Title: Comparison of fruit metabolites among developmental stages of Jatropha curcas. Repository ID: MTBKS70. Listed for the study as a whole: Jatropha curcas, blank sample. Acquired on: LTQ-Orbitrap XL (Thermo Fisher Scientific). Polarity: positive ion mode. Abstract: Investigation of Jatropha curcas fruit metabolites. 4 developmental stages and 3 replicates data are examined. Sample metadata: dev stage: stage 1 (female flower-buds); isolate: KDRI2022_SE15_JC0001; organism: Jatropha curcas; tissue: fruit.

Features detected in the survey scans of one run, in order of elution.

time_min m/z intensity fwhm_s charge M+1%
8.44 1120.729 5.9e4 131 - -
8.47 241.216 2.1e5 545 - -
8.51 182.985 7.9e4 90 - -
8.54 1147.757 6.3e4 118 - -
8.57 756.276 8.6e4 19 1 27
8.57 244.191 8.4e4 126 - -
8.57 141.091 8.1e4 310 - -
8.60 120.024 6.5e4 56 - -
8.67 199.169 6.1e4 138 - -
8.73 130.097 2.8e5 15 - -
8.73 130.008 1.6e5 86 - -
8.73 176.032 1.1e5 78 - -
8.76 134.987 1.8e5 90 - -
8.76 218.060 1.1e5 90 - -
8.76 143.040 8.4e4 76 - -
8.79 133.032 1.7e5 9 - -
8.79 223.058 7.9e4 68 - -
8.79 195.063 6.7e4 72 - -
8.83 177.034 3.5e5 36 - -
8.83 204.027 1.5e5 78 - -
8.83 297.058 9.1e4 75 - -
8.83 132.004 6.0e4 88 - -
8.86 332.134 9.2e4 30 - -
8.86 125.986 8.1e4 78 - -
8.86 269.081 6.7e4 68 - -
8.89 133.032 2.2e5 11 - -
8.92 104.053 9.4e4 19 - -
8.95 253.216 7.4e4 162 - -
8.95 179.013 6.9e4 73 - -
9.04 436.342 7.4e4 135 - -
9.07 117.055 2.8e5 11 - -
9.07 205.029 2.2e5 11 - -
9.07 293.081 1.6e5 9 - -
9.07 351.050 1.5e5 11 - -
9.07 251.034 8.4e4 15 - -
9.07 152.092 7.9e4 9 - -
9.14 613.159 2.9e5 26 1 19
9.14 308.081 2.5e5 34 2 22
9.14 146.092 2.5e5 21 - -
9.17 265.092 4.6e5 13 1 11
9.17 187.024 2.5e5 15 1 7
9.17 242.990 1.6e5 15 - -
9.17 169.013 1.0e5 15 - -
9.17 205.034 9.3e4 13 - -
9.17 409.097 7.5e4 13 2 37
9.17 319.062 6.3e4 32 - -
9.17 113.023 5.9e4 15 - -
9.20 227.016 1.4e5 15 - -
9.20 250.092 9.8e4 19 - -
9.20 421.019 9.4e4 15 - -
9.23 314.144 6.8e4 21 - -
9.33 309.021 1.4e5 19 - -
9.36 356.119 9.3e4 17 - -
9.36 219.134 6.2e4 11 - -
9.42 348.070 2.6e5 11 - -
9.42 291.130 7.4e4 11 - -
9.45 323.055 1.8e5 47 - -
9.45 136.507 1.1e5 15 - -
9.45 457.193 8.8e4 13 - -
9.48 742.261 1.3e5 7 - -
9.48 725.235 1.3e5 7 - -
9.48 157.021 9.9e4 16 - -
9.48 239.112 8.2e4 12 - -
9.51 222.097 1.7e5 9 - -
9.51 263.087 1.3e5 7 - -
9.51 244.129 7.9e4 9 - -
9.51 307.024 6.4e4 5 - -
9.54 218.102 5.6e5 7 - -
9.54 322.150 5.3e5 7 - -
9.54 168.066 4.0e5 5 - -
9.54 104.053 3.5e5 7 - -
9.54 189.123 3.4e5 5 - -
9.54 342.085 2.5e5 8 - -
9.54 351.050 2.5e5 7 - -
9.54 231.098 2.4e5 7 - -
9.54 328.089 2.2e5 8 - -
9.54 175.108 2.0e5 7 - -
9.54 162.112 1.5e5 7 - -
9.54 256.139 1.3e5 12 - -
9.54 514.214 1.1e5 7 - -
9.54 144.605 9.7e4 5 - -
9.54 206.066 8.9e4 7 - -
9.54 220.118 8.7e4 7 - -
9.54 918.330 8.0e4 9 - -
9.54 206.139 6.2e4 8 - -
9.54 174.118 6.1e4 11 - -
9.57 247.129 5.2e5 7 - -
9.57 117.055 4.0e5 7 - -
9.57 187.108 2.2e5 10 - -
9.57 210.056 1.4e5 7 - -
9.57 543.077 8.8e4 7 - -
9.57 187.624 6.4e4 7 - -
9.59 403.097 2.1e5 21 - -
9.59 129.018 1.8e5 12 - -
9.59 906.931 1.2e5 24 - -
9.59 157.013 1.2e5 10 - -
9.59 423.017 8.6e4 19 - -
9.59 589.235 6.5e4 10 - -
9.62 124.039 1.5e5 7 - -
9.62 308.523 1.3e5 21 - -
9.62 618.073 7.8e4 24 - -
9.62 595.125 6.0e4 17 2 51
9.65 499.110 1.2e5 19 2 31
9.65 407.031 1.0e5 24 - -
9.65 210.069 6.4e4 22 - -
9.68 139.050 2.3e5 9 - -
9.68 301.145 2.1e5 12 2 28
9.68 210.056 1.6e5 19 - -
9.68 169.013 1.1e5 10 - -
9.68 350.181 1.0e5 9 - -
9.68 250.092 7.3e4 12 - -
9.68 403.599 6.9e4 17 - -
9.68 246.145 6.9e4 10 - -
9.71 265.092 4.6e5 10 1 11
9.71 187.024 2.6e5 10 1 6
9.71 212.008 2.5e5 23 - -
9.71 210.064 1.4e5 19 - -
9.71 242.990 9.1e4 10 - -
9.71 113.023 7.5e4 10 - -
9.71 227.016 6.6e4 10 - -
9.74 210.066 1.8e5 19 - -
9.74 205.034 1.1e5 9 - -
9.74 173.056 1.0e5 10 - -
9.74 314.021 7.7e4 12 - -
9.77 308.021 6.0e5 21 - -
9.77 147.029 4.0e5 21 1 6
9.77 385.061 3.5e5 19 1 16
9.77 407.043 3.4e5 21 1 16
9.77 404.035 3.3e5 17 2 27
9.77 438.981 2.6e5 24 1 18
9.77 238.092 1.8e5 22 - -
9.77 129.018 1.7e5 10 - -
9.77 157.013 1.4e5 10 - -
9.77 599.058 1.4e5 21 1 33
9.77 793.074 1.2e5 19 - -
9.77 631.008 1.1e5 21 1 23
9.77 621.053 1.1e5 21 1 23
9.77 807.063 1.0e5 19 - -
9.77 786.142 8.3e4 19 - -
9.77 817.032 5.9e4 21 - -
9.77 594.115 5.8e4 9 - -
9.80 402.088 4.5e5 19 - -
9.80 500.048 1.6e5 17 2 62
9.80 437.973 1.5e5 22 - -
9.80 211.058 6.0e4 21 - -
9.80 346.125 5.9e4 10 - -
9.82 906.429 1.3e5 24 - -
9.82 615.035 1.2e5 28 - -
9.85 278.572 1.1e5 11 2 34
9.85 290.135 1.0e5 11 - -
9.85 281.008 8.6e4 15 - -
9.88 314.144 1.3e5 16 1 14
9.88 145.513 8.1e4 11 - -
9.88 612.607 6.0e4 13 3 89
9.88 423.008 5.9e4 16 - -
9.91 287.980 1.2e5 27 - -
9.91 306.988 1.0e5 27 - -
9.91 193.071 9.6e4 54 - -
9.94 122.126 1.7e5 289 - -
9.94 309.021 1.5e5 15 - -
9.94 160.060 7.2e4 31 - -
10.01 116.071 8.1e4 28 - -
10.04 207.134 5.9e4 17 - -
10.07 177.034 3.6e5 25 - -
10.07 246.145 6.7e4 12 - -
10.07 175.090 5.9e4 581 - -
10.11 116.053 1.3e5 348 - -
10.11 812.419 9.6e4 188 - -
10.11 256.235 9.2e4 310 - -
10.14 1118.723 2.1e5 182 - -
10.14 215.139 1.9e5 21 - -
10.14 201.993 1.0e5 113 - -
10.14 206.066 8.0e4 25 - -
10.14 217.118 8.0e4 33 - -
10.17 256.139 7.6e4 13 - -
10.17 239.112 6.5e4 11 - -
10.23 315.071 1.2e5 13 1 16
10.23 221.024 6.8e4 86 - -
10.23 286.274 6.6e4 114 - -
10.36 166.035 1.5e5 780 - -
10.36 269.247 1.2e5 465 - -
10.36 551.351 1.1e5 111 - -
10.36 173.117 6.4e4 148 - -
10.39 130.050 4.2e5 15 - -
10.39 245.113 2.8e5 13 1 11
10.39 123.055 2.1e5 13 - -
10.39 1119.726 1.5e5 143 - -
10.39 230.175 8.8e4 141 - -
10.39 297.058 8.0e4 137 - -
10.39 392.287 6.7e4 191 - -
10.43 332.134 3.5e5 13 1 12
10.43 646.256 8.4e4 21 - -
10.46 170.081 3.8e5 13 1 5
10.46 541.281 1.2e5 76 - -
10.46 176.055 9.1e4 23 - -
10.46 145.086 6.3e4 70 - -
10.49 283.263 5.6e5 662 - -
10.49 188.092 3.0e5 29 - -
10.49 206.102 2.5e5 29 - -
10.49 818.914 1.8e5 181 - -
